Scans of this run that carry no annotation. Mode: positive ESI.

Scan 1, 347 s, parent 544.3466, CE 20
strong (>30%): 104.108 184.073 544.341
medium (5-30%): 185.076 542.325
weak (<5%): 86.097 105.111 258.109 526.331 528.348

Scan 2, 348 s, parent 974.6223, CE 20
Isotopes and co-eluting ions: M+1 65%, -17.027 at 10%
strong (>30%): 496.342 497.346
medium (5-30%): 498.349 520.341
weak (<5%): 494.328 522.356 524.372 974.630

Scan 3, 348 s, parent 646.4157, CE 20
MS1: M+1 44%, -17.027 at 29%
strong (>30%): 89.061 133.086 184.073 381.315 399.326 415.321 417.335 453.360 593.366 611.373 629.391 644.391 646.419

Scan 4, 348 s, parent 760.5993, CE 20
strong (>30%): 184.073 758.571
medium (5-30%): 185.077
weak (<5%): 89.060

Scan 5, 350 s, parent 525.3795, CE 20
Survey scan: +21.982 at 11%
strong (>30%): 104.108 184.073 525.375
medium (5-30%): 105.111 185.077 506.362 522.356 523.360
weak (<5%): 86.097

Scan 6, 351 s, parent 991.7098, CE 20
strong (>30%): 496.341 989.659
medium (5-30%): 104.108 184.073 494.327 497.345 498.351 512.336 520.342 599.440 600.445 988.648

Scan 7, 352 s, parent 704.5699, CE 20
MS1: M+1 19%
strong (>30%): 184.073
medium (5-30%): 185.077 701.559 702.565 704.578
weak (<5%): 89.060 103.076

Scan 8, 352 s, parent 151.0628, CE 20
strong (>30%): 151.062

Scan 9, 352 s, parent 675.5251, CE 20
strong (>30%): 184.074
medium (5-30%): 89.059 185.078 673.531

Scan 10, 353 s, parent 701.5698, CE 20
strong (>30%): 184.074
medium (5-30%): 185.077 701.563

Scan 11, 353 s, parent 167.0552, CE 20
strong (>30%): 167.056

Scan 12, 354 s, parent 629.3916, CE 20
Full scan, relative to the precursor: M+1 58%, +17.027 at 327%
strong (>30%): 399.330 414.300 453.360 629.396

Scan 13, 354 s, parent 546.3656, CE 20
strong (>30%): 104.108 184.074 544.342
medium (5-30%): 185.076
weak (<5%): 86.097 526.332 528.348

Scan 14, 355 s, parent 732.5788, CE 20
strong (>30%): 184.074
medium (5-30%): 89.060 133.086 147.102 730.546 730.596

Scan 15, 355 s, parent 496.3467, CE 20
strong (>30%): 104.107 184.073 496.342
medium (5-30%): 185.077
weak (<5%): 105.111 478.332

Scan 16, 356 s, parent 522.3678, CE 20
strong (>30%): 104.107 184.073 520.341
medium (5-30%): 185.077
weak (<5%): 86.097 105.111

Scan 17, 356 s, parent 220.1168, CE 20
strong (>30%): 90.056

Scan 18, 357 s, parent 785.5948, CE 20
strong (>30%): 184.073
medium (5-30%): 89.060 185.077 782.572 783.575 785.584

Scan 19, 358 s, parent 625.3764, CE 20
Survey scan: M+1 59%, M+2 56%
strong (>30%): 414.302 415.303
medium (5-30%): 399.326

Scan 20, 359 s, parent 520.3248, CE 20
strong (>30%): 104.107 184.073
weak (<5%): 185.077 502.330

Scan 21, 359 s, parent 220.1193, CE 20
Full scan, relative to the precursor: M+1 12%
strong (>30%): 90.055

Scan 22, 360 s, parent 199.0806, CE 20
strong (>30%): 156.064 171.089

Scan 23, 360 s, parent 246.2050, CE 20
strong (>30%): 246.206

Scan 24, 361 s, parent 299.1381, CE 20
strong (>30%): 299.138

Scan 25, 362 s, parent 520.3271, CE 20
strong (>30%): 104.107 184.073
weak (<5%): 185.077 502.330

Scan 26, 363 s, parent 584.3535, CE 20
strong (>30%): 355.263 357.278 373.275
medium (5-30%): 356.267 358.283 374.279 375.292 524.379

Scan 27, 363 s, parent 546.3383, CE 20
strong (>30%): 104.108 184.074 544.341
medium (5-30%): 185.077 526.331
weak (<5%): 105.112 528.347

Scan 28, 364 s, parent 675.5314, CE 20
strong (>30%): 184.073
medium (5-30%): 185.077 673.522

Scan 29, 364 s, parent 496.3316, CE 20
strong (>30%): 104.107 184.073
medium (5-30%): 185.077
weak (<5%): 478.330

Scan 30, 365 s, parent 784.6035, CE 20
strong (>30%): 184.073 782.569
weak (<5%): 89.060 133.087 185.078

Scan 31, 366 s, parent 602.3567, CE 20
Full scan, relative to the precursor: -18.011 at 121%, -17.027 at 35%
strong (>30%): 355.264 373.274
medium (5-30%): 374.278

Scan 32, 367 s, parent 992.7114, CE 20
strong (>30%): 496.342 989.657
medium (5-30%): 104.108 184.073 497.345 498.349 520.340 599.446 990.664

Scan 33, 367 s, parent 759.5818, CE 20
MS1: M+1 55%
strong (>30%): 184.073 759.574
weak (<5%): 185.078

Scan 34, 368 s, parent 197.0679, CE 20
strong (>30%): 156.065 171.088

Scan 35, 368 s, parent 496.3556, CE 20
strong (>30%): 104.107 184.073
medium (5-30%): 185.077
weak (<5%): 86.097 105.111 478.330

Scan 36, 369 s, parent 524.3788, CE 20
strong (>30%): 104.107 184.073 522.356 524.372
medium (5-30%): 105.111 185.076
weak (<5%): 86.097 506.362 521.344

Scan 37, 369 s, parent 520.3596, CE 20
strong (>30%): 104.107 184.073
weak (<5%): 86.097 185.077 502.330

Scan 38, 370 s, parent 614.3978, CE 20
strong (>30%): 204.087 337.277 366.143 385.308 403.320

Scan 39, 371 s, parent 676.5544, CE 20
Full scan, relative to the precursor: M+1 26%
strong (>30%): 184.073
medium (5-30%): 185.078 663.447 676.548

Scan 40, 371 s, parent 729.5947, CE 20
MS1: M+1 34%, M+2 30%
strong (>30%): 184.073 729.593
medium (5-30%): 727.435

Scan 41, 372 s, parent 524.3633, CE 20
strong (>30%): 104.108 184.073 522.356
medium (5-30%): 105.111 185.077
weak (<5%): 86.097 506.361 521.343

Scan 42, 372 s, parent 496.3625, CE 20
strong (>30%): 104.107 184.073
medium (5-30%): 478.331
weak (<5%): 86.097 105.111 185.077

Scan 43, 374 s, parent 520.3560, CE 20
strong (>30%): 104.107 184.073
weak (<5%): 105.111 185.077 502.331

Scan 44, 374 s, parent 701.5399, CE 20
strong (>30%): 184.073
medium (5-30%): 185.077

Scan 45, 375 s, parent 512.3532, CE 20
strong (>30%): 104.108 184.074 510.356
medium (5-30%): 105.111 185.076 494.331
weak (<5%): 86.097 492.342

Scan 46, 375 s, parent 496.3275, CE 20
strong (>30%): 104.107 184.073
weak (<5%): 86.097 105.111 185.077 478.331

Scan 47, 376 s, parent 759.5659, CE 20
strong (>30%): 184.073 759.576
weak (<5%): 185.076

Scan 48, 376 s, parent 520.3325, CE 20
strong (>30%): 104.108 184.073
weak (<5%): 86.097 105.111 185.077 502.331

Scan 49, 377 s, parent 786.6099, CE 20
strong (>30%): 184.073 784.585 786.601
medium (5-30%): 185.076 783.574

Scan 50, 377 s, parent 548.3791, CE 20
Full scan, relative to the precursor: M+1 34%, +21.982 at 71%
strong (>30%): 104.108 184.074 546.355
medium (5-30%): 105.111 528.345 545.345

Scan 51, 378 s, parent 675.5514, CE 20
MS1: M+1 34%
strong (>30%): 184.073 675.547
medium (5-30%): 185.077 673.527

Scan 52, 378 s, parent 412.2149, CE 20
strong (>30%): 412.211

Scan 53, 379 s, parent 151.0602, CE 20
strong (>30%): 112.051

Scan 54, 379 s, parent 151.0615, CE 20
strong (>30%): 112.051

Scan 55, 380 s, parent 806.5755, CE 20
strong (>30%): 184.073 806.572

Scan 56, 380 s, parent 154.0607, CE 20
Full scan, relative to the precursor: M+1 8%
strong (>30%): 112.052

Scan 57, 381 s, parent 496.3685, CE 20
strong (>30%): 104.107 184.073
medium (5-30%): 185.077 478.330
weak (<5%): 86.097 105.111

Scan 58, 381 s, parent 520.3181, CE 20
strong (>30%): 104.107 184.073
weak (<5%): 86.097 105.111 185.077 502.331

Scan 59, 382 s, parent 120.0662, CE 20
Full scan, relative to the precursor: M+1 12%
strong (>30%): 120.066

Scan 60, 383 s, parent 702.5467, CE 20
strong (>30%): 184.073
weak (<5%): 185.076

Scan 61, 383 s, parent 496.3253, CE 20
strong (>30%): 104.107 184.073
medium (5-30%): 185.077 478.331
weak (<5%): 86.097 105.111

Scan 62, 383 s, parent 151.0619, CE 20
strong (>30%): 151.063

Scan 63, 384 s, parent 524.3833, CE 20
strong (>30%): 104.107 184.073 522.356
medium (5-30%): 105.111 185.077
weak (<5%): 86.097 506.363 521.346

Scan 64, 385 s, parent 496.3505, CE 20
strong (>30%): 104.107 184.073
medium (5-30%): 185.077
weak (<5%): 86.097 105.111 478.331

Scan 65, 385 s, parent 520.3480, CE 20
strong (>30%): 104.107 184.073 520.341
medium (5-30%): 185.077
weak (<5%): 86.097 105.111 502.330

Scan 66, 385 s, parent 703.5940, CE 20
strong (>30%): 184.073
medium (5-30%): 185.076 701.560

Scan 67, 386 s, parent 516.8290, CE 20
strong (>30%): 104.108 184.073
medium (5-30%): 502.332
weak (<5%): 86.096

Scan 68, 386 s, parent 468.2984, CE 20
strong (>30%): 104.107 184.073
medium (5-30%): 105.111 185.076 450.302

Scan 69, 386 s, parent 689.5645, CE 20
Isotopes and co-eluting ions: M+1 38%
strong (>30%): 184.073 689.558

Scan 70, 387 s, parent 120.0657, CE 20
strong (>30%): 120.066

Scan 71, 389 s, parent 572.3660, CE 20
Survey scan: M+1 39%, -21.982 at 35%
strong (>30%): 104.108 184.073 570.353 572.371

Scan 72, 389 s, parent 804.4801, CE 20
strong (>30%): 184.074

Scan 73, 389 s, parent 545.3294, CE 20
strong (>30%): 104.108 184.074
medium (5-30%): 185.076 526.331 543.327
weak (<5%): 542.321

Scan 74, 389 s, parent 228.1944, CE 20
strong (>30%): 95.086

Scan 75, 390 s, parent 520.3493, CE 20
strong (>30%): 104.107 184.073
weak (<5%): 86.096 105.111 185.077 502.330

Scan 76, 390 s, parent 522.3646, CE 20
strong (>30%): 104.107 184.073 520.341
medium (5-30%): 185.077
weak (<5%): 86.097 105.111

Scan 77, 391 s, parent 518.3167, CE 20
strong (>30%): 104.107 184.073
medium (5-30%): 502.331
weak (<5%): 86.097 105.111 185.077

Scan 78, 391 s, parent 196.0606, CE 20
strong (>30%): 121.029

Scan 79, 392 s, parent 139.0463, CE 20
strong (>30%): 139.051

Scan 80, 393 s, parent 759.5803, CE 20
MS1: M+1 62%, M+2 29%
strong (>30%): 184.073 759.574
medium (5-30%): 185.076
weak (<5%): 757.561

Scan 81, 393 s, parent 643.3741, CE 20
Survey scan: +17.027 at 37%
strong (>30%): 414.301 415.309 432.309

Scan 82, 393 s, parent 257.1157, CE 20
strong (>30%): 257.113

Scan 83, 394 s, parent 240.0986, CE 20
strong (>30%): 240.102

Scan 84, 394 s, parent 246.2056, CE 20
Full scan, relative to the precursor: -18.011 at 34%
strong (>30%): 88.076 246.206

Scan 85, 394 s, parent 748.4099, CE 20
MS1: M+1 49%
strong (>30%): 184.073 357.280

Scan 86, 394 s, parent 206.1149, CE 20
strong (>30%): 206.118

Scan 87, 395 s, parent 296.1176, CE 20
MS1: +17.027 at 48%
strong (>30%): 87.045 129.056

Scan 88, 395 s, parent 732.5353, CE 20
strong (>30%): 184.073
medium (5-30%): 729.595 730.549

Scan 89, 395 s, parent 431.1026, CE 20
strong (>30%): 255.065
medium (5-30%): 119.086 135.080 313.269 314.278 415.212 431.097

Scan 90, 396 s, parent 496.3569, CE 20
strong (>30%): 104.107 184.073
medium (5-30%): 185.076 478.330
weak (<5%): 86.097 105.111

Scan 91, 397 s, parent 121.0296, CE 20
strong (>30%): 120.065

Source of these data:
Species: Homo sapiens
Instrument: Bruker Impact II QqTOF
Method: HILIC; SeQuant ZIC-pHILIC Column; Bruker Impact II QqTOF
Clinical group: decompensated NAFLD-related cirrhosis
Material: serum
Sample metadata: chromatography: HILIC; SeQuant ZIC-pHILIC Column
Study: Cirrhosis-related metabolomics study
Repository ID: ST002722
